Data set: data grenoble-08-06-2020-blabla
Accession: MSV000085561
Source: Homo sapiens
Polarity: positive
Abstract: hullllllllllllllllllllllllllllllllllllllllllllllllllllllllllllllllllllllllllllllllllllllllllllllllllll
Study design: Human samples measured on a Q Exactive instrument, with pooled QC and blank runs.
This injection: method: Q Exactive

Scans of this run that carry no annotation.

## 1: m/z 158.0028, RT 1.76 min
50-100%: 125.003 | 20-50%: 97.008 106.992 | 5-20%: 78.998 | 0-5%: 53.039 55.935 70.066 70.943 84.045 84.081 95.050 111.968 112.076 112.112 128.950 129.979 130.065 140.005 140.070 146.961 158.002

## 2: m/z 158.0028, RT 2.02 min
50-100%: 125.003 | 20-50%: 97.008 106.992 | 5-20%: 78.998 112.112 | 0-5%: 53.039 55.935 70.066 70.942 72.938 84.045 98.060 111.969 112.076 116.071 128.951 129.979 135.945 141.000 146.961 153.956 158.003

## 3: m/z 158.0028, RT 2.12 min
50-100%: 125.003 | 20-50%: 97.008 106.992 | 5-20%: 55.935 78.998 | 0-5%: 53.039 70.066 70.943 72.938 84.045 86.097 111.969 112.076 112.112 128.950 129.979 130.065 135.945 140.070 146.961 153.956 158.003

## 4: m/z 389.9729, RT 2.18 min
50-100%: 389.971 | 20-50%: 132.003 345.981 | 5-20%: 91.035 117.924 118.920 146.019 154.115 201.827 279.002 284.159 291.972 301.993 354.224

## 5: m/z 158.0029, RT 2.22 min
50-100%: 125.003 | 20-50%: 97.008 106.992 | 5-20%: 55.935 78.998 | 0-5%: 53.039 70.066 70.942 72.938 84.045 88.953 95.050 111.969 112.076 112.112 128.951 129.979 130.065 140.071 146.961 153.956 158.003

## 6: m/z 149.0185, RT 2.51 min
50-100%: 93.070 139.029 149.022 | 20-50%: 53.938 63.007 68.943 69.034 79.055 84.960 111.059 121.028 121.064

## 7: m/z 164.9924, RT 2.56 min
50-100%: 147.023 | 20-50%: 90.948 97.008 | 5-20%: 69.034 72.938 78.998 99.021 108.959 118.943 119.085 125.003 136.953 137.039 148.051 | 0-5%: 56.943 56.965 67.055 74.953 91.055 109.101 123.023 123.044

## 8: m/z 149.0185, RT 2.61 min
50-100%: 93.070 149.020 | 20-50%: 84.960 121.029 124.117 139.029 | 5-20%: 65.039

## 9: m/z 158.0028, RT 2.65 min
50-100%: 125.003 | 20-50%: 97.008 106.992 | 5-20%: 55.935 78.998 112.112 | 0-5%: 70.066 70.942 72.938 84.045 84.081 90.948 95.050 95.086 111.969 112.076 128.951 129.979 130.065 135.945 146.961 153.955

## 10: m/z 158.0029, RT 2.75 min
50-100%: 125.003 | 20-50%: 97.008 106.992 | 5-20%: 55.935 78.998 112.076 146.962 | 0-5%: 53.039 70.066 70.942 84.045 84.081 88.953 90.948 111.968 112.113 128.951 129.979 130.065 135.945 140.070 153.955

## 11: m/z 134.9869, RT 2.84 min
50-100%: 97.008 | 20-50%: 125.003 | 5-20%: 55.935 78.998 106.992 107.049 | 0-5%: 60.987 71.930 72.938 79.055 89.940 90.948 93.070 107.086 107.951 108.958 125.961

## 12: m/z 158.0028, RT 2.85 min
50-100%: 125.003 | 20-50%: 97.008 106.992 | 5-20%: 55.935 78.998 128.951 130.065 | 0-5%: 53.039 70.066 70.942 72.938 84.045 95.086 111.969 112.076 112.112 125.961 129.979 135.945 146.961 153.956 158.003

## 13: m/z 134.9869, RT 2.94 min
50-100%: 97.008 | 20-50%: 125.003 | 5-20%: 55.935 72.938 78.998 106.992 107.049 | 0-5%: 60.987 71.930 79.055 89.940 90.948 93.070 107.086 107.951 125.961

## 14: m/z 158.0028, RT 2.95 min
50-100%: 125.003 | 20-50%: 97.008 106.992 | 5-20%: 55.935 78.998 112.076 146.961 | 0-5%: 53.039 70.942 72.938 84.045 95.050 95.086 111.968 112.112 125.961 128.951 129.979 130.065 135.945 153.956 158.003

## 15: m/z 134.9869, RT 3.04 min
50-100%: 97.008 | 20-50%: 125.003 | 5-20%: 55.935 72.938 78.997 125.961 | 0-5%: 60.987 79.055 88.953 89.940 90.948 91.055 93.070 105.935 106.992 107.049 107.086 107.951 108.958

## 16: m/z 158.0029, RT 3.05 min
50-100%: 125.003 | 20-50%: 97.008 106.992 | 5-20%: 55.935 78.998 111.969 146.961 | 0-5%: 70.066 70.942 72.938 84.045 95.050 95.086 112.076 112.112 128.951 129.979 130.065 135.945 140.070 141.000 153.956

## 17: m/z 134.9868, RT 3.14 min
50-100%: 97.008 | 20-50%: 125.002 | 5-20%: 55.935 72.938 78.998 90.948 106.992 107.049 | 0-5%: 60.987 71.930 79.055 89.940 91.055 93.070 105.935 107.086 107.950 108.959 117.070 125.961

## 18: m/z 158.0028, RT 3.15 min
50-100%: 125.002 | 20-50%: 97.008 106.992 | 5-20%: 55.935 78.997 111.968 112.076 146.961 | 0-5%: 53.039 70.066 70.942 72.938 84.045 95.049 95.086 112.112 116.071 125.961 128.951 129.979 140.070 153.956

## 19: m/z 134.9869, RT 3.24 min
50-100%: 97.008 | 20-50%: 125.003 | 5-20%: 55.935 72.938 78.998 90.948 106.992 | 0-5%: 60.987 71.930 79.055 89.940 93.070 107.049 107.086 107.951 108.959 123.946 125.961

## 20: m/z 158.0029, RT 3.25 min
50-100%: 125.003 | 20-50%: 97.008 106.992 | 5-20%: 55.935 78.998 112.076 128.951 146.962 | 0-5%: 53.039 70.066 70.943 72.938 84.045 95.050 95.086 111.968 112.112 125.961 129.979 130.065 135.945 153.956

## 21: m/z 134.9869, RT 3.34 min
50-100%: 97.008 | 20-50%: 125.003 | 5-20%: 55.935 72.938 78.998 90.948 106.992 | 0-5%: 60.987 67.055 71.930 79.055 89.940 93.070 107.049 107.086 107.951 108.959 123.946 125.961

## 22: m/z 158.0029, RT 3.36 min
50-100%: 125.003 | 20-50%: 97.008 106.992 | 5-20%: 55.935 78.998 112.076 146.961 | 0-5%: 53.039 70.942 84.045 88.969 90.948 95.049 95.086 111.969 112.112 116.071 125.961 128.951 129.979 141.000 153.955

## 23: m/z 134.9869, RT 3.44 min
50-100%: 97.008 | 20-50%: 125.003 | 5-20%: 55.935 72.938 78.998 90.948 106.992 107.050 | 0-5%: 60.987 71.930 79.055 89.941 93.070 105.935 107.086 107.951 108.959 123.945 125.961

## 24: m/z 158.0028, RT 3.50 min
50-100%: 125.003 | 20-50%: 97.008 106.992 | 5-20%: 55.935 78.998 111.969 112.076 146.961 | 0-5%: 53.039 70.066 70.943 72.938 84.045 84.081 95.049 112.112 128.951 129.979 130.065 135.945 141.000 153.956

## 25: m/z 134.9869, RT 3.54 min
50-100%: 97.008 | 20-50%: 125.003 | 5-20%: 55.935 72.938 78.998 90.948 106.992 | 0-5%: 60.987 71.930 79.055 88.953 89.940 93.070 99.012 107.050 107.086 107.951 108.959 120.023 123.946 125.961

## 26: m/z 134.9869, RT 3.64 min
50-100%: 97.008 | 20-50%: 125.003 | 5-20%: 55.935 72.938 78.998 90.948 106.992 107.049 125.961 | 0-5%: 60.987 71.930 79.055 89.940 93.070 99.012 105.935 107.086 107.951 108.958 123.945

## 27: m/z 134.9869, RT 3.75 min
50-100%: 97.008 | 20-50%: 125.003 | 5-20%: 55.935 72.938 78.998 90.948 106.992 | 0-5%: 60.987 71.930 79.055 89.940 93.070 107.049 107.086 107.951 108.959 123.945 125.961

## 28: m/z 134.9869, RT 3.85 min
50-100%: 97.008 | 20-50%: 125.003 | 5-20%: 55.935 72.938 78.998 90.948 106.992 107.049 125.961 | 0-5%: 60.987 71.930 79.055 89.940 93.070 107.086 107.951 108.958 123.946

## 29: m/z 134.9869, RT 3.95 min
50-100%: 97.008 | 20-50%: 125.003 | 5-20%: 55.935 72.938 78.998 90.948 106.992 125.961 | 0-5%: 60.987 71.930 79.055 88.953 89.940 93.070 105.935 107.050 107.086 107.951 108.959 123.945

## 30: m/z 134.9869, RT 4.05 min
50-100%: 97.008 | 20-50%: 125.003 | 5-20%: 55.935 72.938 78.998 90.948 106.992 107.050 125.961 | 0-5%: 60.987 71.930 79.055 88.953 89.940 93.070 105.935 107.086 107.951 108.958 123.945

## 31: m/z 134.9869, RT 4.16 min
50-100%: 97.008 | 20-50%: 125.003 | 5-20%: 55.935 72.938 78.997 90.948 106.992 107.049 125.961 | 0-5%: 60.987 71.930 79.055 89.940 93.070 105.935 107.086 107.951 108.958

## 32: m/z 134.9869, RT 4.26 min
50-100%: 97.008 | 20-50%: 125.003 | 5-20%: 55.935 72.938 78.998 90.948 106.992 107.049 125.961 | 0-5%: 60.987 71.930 79.055 88.953 89.940 93.070 105.935 107.086 107.951 108.959 123.945

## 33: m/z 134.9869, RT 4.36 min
50-100%: 97.008 | 20-50%: 125.003 | 5-20%: 55.935 72.938 78.998 90.948 125.961 | 0-5%: 60.987 71.930 79.055 88.953 89.940 93.070 99.012 105.935 106.992 107.049 107.086 107.950 108.959 123.945

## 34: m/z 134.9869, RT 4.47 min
50-100%: 97.008 | 20-50%: 125.003 | 5-20%: 55.935 72.938 78.998 90.948 125.961 | 0-5%: 60.987 68.946 71.930 79.055 89.940 93.070 105.935 106.992 107.049 107.085 107.951 108.959 123.946

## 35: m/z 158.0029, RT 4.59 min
50-100%: 125.003 | 20-50%: 97.008 106.992 | 5-20%: 78.998 | 0-5%: 53.039 55.935 60.987 70.066 72.938 84.045 90.948 91.044 98.061 112.076 112.112 128.951 135.945 140.070 146.961 148.018 153.956 158.003

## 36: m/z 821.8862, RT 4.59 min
50-100%: 821.886 | 20-50%: 719.854 | 5-20%: 70.066 328.916 386.983 400.997 515.841 540.874 554.893 588.890 602.908 | 0-5%: 67.918

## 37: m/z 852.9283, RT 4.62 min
50-100%: 835.901 | 5-20%: 88.076 400.999 474.997 554.891 602.911 | 0-5%: 55.019 70.066 170.024 188.034 218.044 317.962 328.919 343.941 357.921 405.941 431.010 449.019 457.798 497.829 515.844 584.902

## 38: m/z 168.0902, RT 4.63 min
50-100%: 120.081 122.088 | 20-50%: 121.084 | 5-20%: 168.091 | 0-5%: 93.070 103.055 104.058 105.061 109.055 131.049 133.055 151.064

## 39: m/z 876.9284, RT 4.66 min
50-100%: 835.901 | 5-20%: 400.999 475.000 515.844 554.889 602.910 | 0-5%: 70.066 88.076 170.023 188.034 218.044 317.963 328.917 357.920 387.930 405.939 426.975 431.010 497.832 584.899 711.006 733.874

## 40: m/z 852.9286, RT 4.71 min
50-100%: 835.901 | 5-20%: 400.999 474.998 602.911 | 0-5%: 55.019 70.066 88.076 170.024 188.034 218.045 313.930 328.917 343.940 357.921 405.943 431.009 449.018 457.800 497.831 515.844 554.890 584.902

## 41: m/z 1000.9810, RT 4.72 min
50-100%: 835.901 | 20-50%: 602.910 | 5-20%: 120.081 400.999 474.997 497.833 554.889 1000.986 | 0-5%: 70.066 88.076 166.086 188.034 328.917 343.941 357.921 405.940 449.020 457.802 515.842 584.901 620.921 628.792

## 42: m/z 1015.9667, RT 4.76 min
50-100%: 835.901 | 5-20%: 401.000 405.943 474.999 554.888 602.911 | 0-5%: 70.066 88.076 170.023 181.072 188.034 218.045 273.087 317.963 328.916 431.010 449.019 456.990 457.802 497.834 515.842 584.901

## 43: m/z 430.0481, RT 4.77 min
50-100%: 430.048 | 20-50%: 80.050 125.004 126.012 151.050 | 5-20%: 56.014 84.045 108.045 123.055 144.022 156.022 259.028 308.081 324.058 342.068 386.058 412.036 | 0-5%: 53.039 140.999 211.994 295.031 368.047

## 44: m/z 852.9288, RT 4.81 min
50-100%: 835.901 | 5-20%: 400.998 497.831 602.911 | 0-5%: 70.066 88.076 170.023 218.044 273.086 328.916 387.933 405.943 431.012 449.020 457.803 474.999 502.835 515.843 554.892 584.900 620.920 628.790

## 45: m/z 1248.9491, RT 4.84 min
50-100%: 414.053 | 20-50%: 126.012 | 5-20%: 125.004 144.023 156.022 166.030 227.005 | 0-5%: 112.022 112.039 136.062 140.999 156.011 167.027 182.025 183.034 197.049 199.995 209.013 210.020 241.039 257.015 285.011

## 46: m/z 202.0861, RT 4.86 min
50-100%: 184.076 202.086 | 20-50%: 156.081 | 0-5%: 146.060 160.076

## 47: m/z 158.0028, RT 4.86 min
50-100%: 125.003 | 20-50%: 97.008 106.992 | 5-20%: 78.998 112.076 | 0-5%: 55.935 60.987 70.066 112.112 120.024 128.951 130.008 130.065 146.961 148.018 152.997 153.956 158.003

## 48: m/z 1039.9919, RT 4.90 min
50-100%: 835.901 | 20-50%: 146.060 188.070 205.097 | 5-20%: 118.065 144.081 400.999 405.941 475.000 554.890 602.911 1039.992 | 0-5%: 70.066 88.076 132.080 159.092 449.017 457.801 497.833 515.842 584.899 620.922

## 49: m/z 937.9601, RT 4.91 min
50-100%: 733.870 | 20-50%: 146.060 188.070 205.097 | 5-20%: 118.065 243.924 314.961 628.788 937.956 | 0-5%: 70.066 88.076 144.080 159.092 233.940 342.835 402.820 413.812 469.740 497.734 500.881 525.725 646.799

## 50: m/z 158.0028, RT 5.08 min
50-100%: 125.003 | 20-50%: 97.008 106.992 | 5-20%: 78.998 148.018 | 0-5%: 55.935 83.050 95.086 112.076 112.112 120.024 128.951 130.008 130.065 146.961 158.003

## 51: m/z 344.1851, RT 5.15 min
50-100%: 192.102 344.185 | 20-50%: 151.075 | 5-20%: 143.049 175.075 177.078 | 0-5%: 85.029 89.060 95.061 101.060 115.054 137.060 150.068 165.091 174.112 189.090 206.118 281.117 282.124 313.143 315.069 327.201

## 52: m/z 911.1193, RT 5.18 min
50-100%: 456.063 | 20-50%: 125.004 | 5-20%: 112.022 126.012 139.032 140.016 140.999 156.022 167.027 227.005 396.042 | 0-5%: 97.011 107.061 144.023 166.030 181.018 182.025 183.033 197.049 199.995 211.030 277.021

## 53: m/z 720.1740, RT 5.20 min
50-100%: 456.063 | 20-50%: 125.004 | 5-20%: 112.022 126.012 139.032 140.016 156.023 167.027 227.006 396.042 | 0-5%: 97.011 140.999 144.023 152.016 156.011 166.031 181.017 182.025 183.034 184.073 199.994 211.029

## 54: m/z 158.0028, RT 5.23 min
50-100%: 125.003 | 20-50%: 97.008 106.992 | 5-20%: 78.998 148.018 | 0-5%: 55.935 60.987 84.045 84.081 95.086 112.076 112.112 113.096 120.024 130.008 130.065 141.080 141.091 158.003

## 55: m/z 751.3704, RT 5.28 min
50-100%: 206.117 358.201 | 5-20%: 151.075 189.091 327.159 | 0-5%: 158.073 165.091 174.068 190.086 191.094 281.118 296.141

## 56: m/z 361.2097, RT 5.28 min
50-100%: 361.209 | 20-50%: 207.121 208.123 | 5-20%: 151.075 152.079 153.081 190.095 191.097 192.100 206.117 209.126 330.167 | 0-5%: 154.083 158.072 159.076 166.094 167.096 175.071 176.073 189.091 284.126 299.149

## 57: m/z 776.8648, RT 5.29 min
50-100%: 317.962 776.864 | 20-50%: 389.982 674.833 | 5-20%: 55.019 170.024 269.940 299.951 467.822 495.852 497.831 515.841 525.862 543.874 569.754 758.854 | 0-5%: 88.076 284.927 345.958 361.952 602.907 656.822

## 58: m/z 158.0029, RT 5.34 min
50-100%: 125.003 | 20-50%: 97.008 106.992 | 5-20%: 78.998 148.018 | 0-5%: 55.935 70.066 86.097 88.040 95.086 112.076 112.112 120.023 130.008 130.065 146.961 158.003

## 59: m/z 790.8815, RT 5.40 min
50-100%: 317.961 790.880 | 20-50%: 361.951 515.842 688.848 | 5-20%: 55.019 269.941 299.952 313.931 467.822 497.832 541.723 602.910 646.802 748.832 772.868 | 0-5%: 170.023 249.936 284.927 285.936 403.999 533.853

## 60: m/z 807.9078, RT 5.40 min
50-100%: 790.880 | 20-50%: 317.961 361.951 515.843 | 5-20%: 55.019 184.073 467.820 497.833 541.722 | 0-5%: 86.097 88.076 232.909 269.941 284.928 285.935 299.951 313.931 403.997 533.854 557.892 602.915 688.847

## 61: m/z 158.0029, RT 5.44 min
50-100%: 125.003 | 20-50%: 97.008 106.992 | 5-20%: 78.998 148.018 | 0-5%: 55.935 60.987 70.066 84.045 86.097 95.086 112.076 112.112 120.024 130.008 130.065 158.003

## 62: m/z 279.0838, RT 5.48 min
50-100%: 120.045 | 20-50%: 146.024 | 5-20%: 92.050 132.044 144.065 149.023 160.039 205.076 223.086 233.071 235.086 261.072 | 0-5%: 57.071 67.055 81.070 84.045 91.054 95.050 95.086 98.120 105.070 120.081

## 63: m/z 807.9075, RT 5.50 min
50-100%: 184.073 | 20-50%: 86.097 125.000 790.881 | 5-20%: 60.082 71.074 185.077 317.961 361.952 515.843 | 0-5%: 55.019 67.070 70.066 84.081 87.100 98.984 104.107 120.081 467.820 533.854 541.722 688.854
